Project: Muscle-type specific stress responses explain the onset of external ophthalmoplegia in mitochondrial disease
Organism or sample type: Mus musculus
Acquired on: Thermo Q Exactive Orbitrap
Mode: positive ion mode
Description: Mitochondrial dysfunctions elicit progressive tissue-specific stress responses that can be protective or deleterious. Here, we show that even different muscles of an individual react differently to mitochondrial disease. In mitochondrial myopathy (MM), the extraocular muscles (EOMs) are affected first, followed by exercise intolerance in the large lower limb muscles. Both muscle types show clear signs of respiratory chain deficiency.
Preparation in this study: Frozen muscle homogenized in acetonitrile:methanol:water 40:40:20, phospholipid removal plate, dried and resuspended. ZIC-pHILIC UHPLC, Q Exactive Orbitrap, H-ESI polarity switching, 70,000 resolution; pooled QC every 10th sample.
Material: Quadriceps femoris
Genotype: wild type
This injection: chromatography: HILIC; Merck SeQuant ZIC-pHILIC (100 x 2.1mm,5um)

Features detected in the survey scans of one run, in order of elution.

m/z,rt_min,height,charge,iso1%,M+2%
464.668,9.19,2.5e5,-,-,-
466.589,9.19,2.2e5,-,-,-
141.999,9.19,2.1e5,-,-,-
634.561,9.19,1.5e5,-,-,-
277.195,9.19,1.5e5,-,-,-
309.227,9.19,1.4e5,-,-,-
638.557,9.19,1.4e5,-,-,-
636.558,9.19,1.4e5,-,-,-
241.829,9.19,1.4e5,-,-,-
446.683,9.19,1.4e5,-,-,-
131.118,9.19,1.4e5,-,-,-
478.598,9.19,1.3e5,-,-,-
398.673,9.21,1.1e6,-,-,-
382.704,9.21,9.7e5,-,-,-
222.112,9.21,6.1e5,-,-,-
486.697,9.21,4.4e5,-,-,-
384.702,9.21,4.3e5,-,-,-
460.674,9.21,3.5e5,-,-,-
498.629,9.21,3.1e5,-,-,-
156.102,9.21,2.7e5,-,-,-
662.583,9.21,2.6e5,-,-,-
512.577,9.21,2.2e5,-,-,-
330.733,9.21,2.1e5,-,-,-
217.911,9.21,2.0e5,-,-,-
454.639,9.21,1.8e5,-,-,-
610.536,9.21,1.5e5,-,-,-
490.548,9.21,1.3e5,-,-,-
449.225,9.23,1.8e5,-,-,-
292.212,9.23,1.3e5,-,-,-
314.806,9.25,7.5e5,-,-,-
514.719,9.25,6.5e5,-,-,-
251.055,9.25,5.5e5,-,-,-
252.049,9.25,4.6e5,-,-,-
386.239,9.25,3.0e5,-,-,-
176.872,9.27,1.6e6,-,-,-
612.677,9.27,1.1e6,-,-,-
194.118,9.27,6.0e5,-,-,-
176.886,9.27,4.1e5,-,-,-
193.144,9.27,2.4e5,-,-,-
137.046,9.27,1.9e5,-,-,-
390.973,9.29,1.6e6,-,-,-
176.868,9.29,9.9e5,-,-,-
96.068,9.29,9.7e5,-,-,-
440.786,9.29,8.8e5,-,-,-
178.107,9.29,7.2e5,-,-,-
392.971,9.29,7.0e5,-,-,-
176.883,9.29,6.7e5,-,-,-
540.743,9.29,6.2e5,-,-,-
578.698,9.29,5.8e5,-,-,-
205.004,9.29,4.6e5,-,-,-
380.784,9.29,4.0e5,-,-,-
109.076,9.29,3.4e5,-,-,-
378.786,9.31,2.5e6,-,-,-
278.830,9.31,2.5e6,-,-,-
370.754,9.31,2.1e6,-,-,-
414.744,9.31,2.1e6,-,-,-
538.745,9.31,1.7e6,-,-,-
167.049,9.31,1.5e6,-,-,-
638.700,9.31,1.3e6,-,-,-
640.698,9.31,9.6e5,-,-,-
576.700,9.31,8.8e5,-,-,-
416.742,9.31,7.8e5,-,-,-
214.091,9.31,7.6e5,-,-,-
490.930,9.31,6.7e5,-,-,-
318.783,9.31,6.0e5,-,-,-
676.656,9.31,6.0e5,-,-,-
514.700,9.31,5.6e5,-,-,-
156.587,9.31,5.4e5,-,-,-
428.930,9.31,5.2e5,-,-,-
236.838,9.31,4.0e5,-,-,-
452.699,9.31,3.9e5,-,-,-
492.927,9.31,3.8e5,-,-,-
438.788,9.33,1.8e6,-,-,-
478.742,9.33,1.8e6,-,-,-
452.217,9.33,1.6e6,1,31,-
340.830,9.33,1.2e6,-,-,-
95.060,9.33,1.1e6,-,-,-
618.908,9.33,6.2e5,-,-,-
153.066,9.35,1.5e6,-,-,-
554.909,9.35,1.4e6,-,-,-
124.087,9.35,1.2e6,-,-,-
349.117,9.35,1.0e6,-,-,-
716.865,9.35,9.2e5,-,-,-
616.910,9.37,2.1e6,-,-,-
241.153,9.37,1.5e6,-,-,-
351.158,9.37,1.5e6,-,-,-
695.075,9.38,2.3e6,-,-,-
418.995,9.38,2.0e6,-,-,-
795.030,9.38,8.2e5,-,-,-
240.729,9.38,7.3e5,-,-,-
492.908,9.38,5.7e5,-,-,-
122.071,9.40,1.6e6,-,-,-
91.687,9.40,4.3e5,-,-,-
356.995,9.42,2.7e6,-,-,-
241.027,9.42,2.5e6,2,42,-
95.060,9.42,2.3e6,-,-,-
61.906,9.42,5.9e5,-,-,-
198.143,9.42,5.3e5,-,-,-
57.688,9.42,4.9e5,-,-,-
241.150,9.44,2.9e6,-,-,-
